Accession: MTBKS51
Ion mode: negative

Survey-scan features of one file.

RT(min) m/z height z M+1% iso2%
17.45 944.715 4.4e1 - - -
17.45 701.508 3.2e1 - - -
17.45 1081.771 2.9e1 - - -
17.45 395.257 2.4e1 - - -
17.45 1079.790 5.7e1 1 55 -
17.45 571.389 3.4e1 - - -
17.45 861.621 3.2e1 - - -
17.45 940.686 2.8e1 - - -
17.46 937.636 4.6e1 - - -
17.46 958.700 3.8e1 - - -
17.46 946.677 3.5e1 - - -
17.46 774.558 2.1e1 - - -
17.47 437.348 5.4e1 - - -
17.47 967.665 2.6e1 - - -
17.47 908.628 2.0e1 - - -
17.47 1137.809 1.8e1 - - -
17.47 984.730 1.8e1 - - -
17.47 1014.720 1.5e1 - - -
17.48 144.926 3.5e1 - - -
17.48 817.580 2.8e1 - - -
17.48 1098.769 2.6e1 - - -
17.48 896.680 2.1e1 - - -
17.48 265.149 1.8e1 - - -
17.49 1092.776 3.7e1 - - -
17.49 1095.771 3.0e1 - - -
17.49 1023.751 2.9e1 - - -
17.49 947.697 2.8e1 - - -
17.49 910.665 2.6e1 - - -
17.49 120.898 1.7e1 - - -
17.50 957.704 5.9e1 - - -
17.50 1067.796 2.5e1 - - -
17.50 172.833 2.0e1 - - -
17.50 867.665 4.0e1 - - -
17.50 992.735 3.8e1 - - -
17.50 1119.816 3.5e1 - - -
17.50 881.637 3.2e1 - - -
17.50 768.622 3.1e1 - - -
17.50 574.439 2.7e1 - - -
17.50 907.662 2.3e1 - - -
17.50 1029.723 2.1e1 - - -
17.50 170.833 2.0e1 - - -
17.50 629.423 1.7e1 - - -
17.51 482.329 4.1e1 - - -
17.51 941.717 3.2e1 - - -
17.51 681.534 3.0e1 - - -
17.52 627.445 4.2e1 - - -
17.52 956.724 3.7e1 - - -
17.52 712.512 3.1e1 - - -
17.52 862.627 2.2e1 - - -
17.53 883.650 5.0e1 - - -
17.53 113.926 4.5e1 - - -
17.53 1022.754 4.0e1 - - -
17.53 1050.772 3.5e1 - - -
17.53 993.745 3.3e1 - - -
17.53 765.611 2.1e1 - - -
17.53 1075.774 1.9e1 - - -
17.53 178.842 1.9e1 - - -
17.54 791.584 4.4e1 - - -
17.54 485.274 4.1e1 - - -
17.54 1051.745 2.9e1 - - -
17.54 1034.762 2.1e1 - - -
17.54 818.592 2.0e1 - - -
17.54 713.186 1.8e1 - - -
17.55 1079.783 5.8e1 - - -
17.55 874.666 5.3e1 - - -
17.55 797.597 4.7e1 - - -
17.55 144.923 4.3e1 - - -
17.55 926.710 3.7e1 - - -
17.55 942.710 2.4e1 - - -
17.55 1121.848 2.4e1 - - -
17.55 841.620 2.1e1 - - -
17.55 1085.761 2.0e1 - - -
17.55 975.727 1.8e1 - - -
17.55 1007.720 5.9e1 - - -
17.55 719.554 5.1e1 - - -
17.55 1049.757 4.8e1 - - -
17.55 803.567 4.3e1 - - -
17.55 1008.746 3.6e1 - - -
17.55 953.707 3.0e1 - - -
17.55 1093.793 2.6e1 - - -
17.56 991.723 5.9e1 - - -
17.56 701.523 4.2e1 - - -
17.56 1097.778 3.5e1 - - -
17.56 897.686 2.7e1 - - -
17.56 406.270 2.7e1 - - -
17.57 760.599 2.6e1 - - -
17.57 898.653 2.6e1 - - -
17.59 860.600 5.3e1 - - -
17.59 656.504 3.7e1 - - -
17.59 843.612 2.4e1 - - -
17.59 857.648 1.8e1 - - -
17.60 979.718 4.1e1 - - -
17.60 667.499 3.3e1 - - -
17.60 1105.780 3.1e1 - - -
17.60 731.506 2.9e1 - - -
17.60 788.580 2.8e1 - - -
17.60 1095.822 2.4e1 - - -
17.60 639.496 1.5e1 - - -
17.61 221.799 5.5e1 - - -
17.61 991.742 5.3e1 - - -
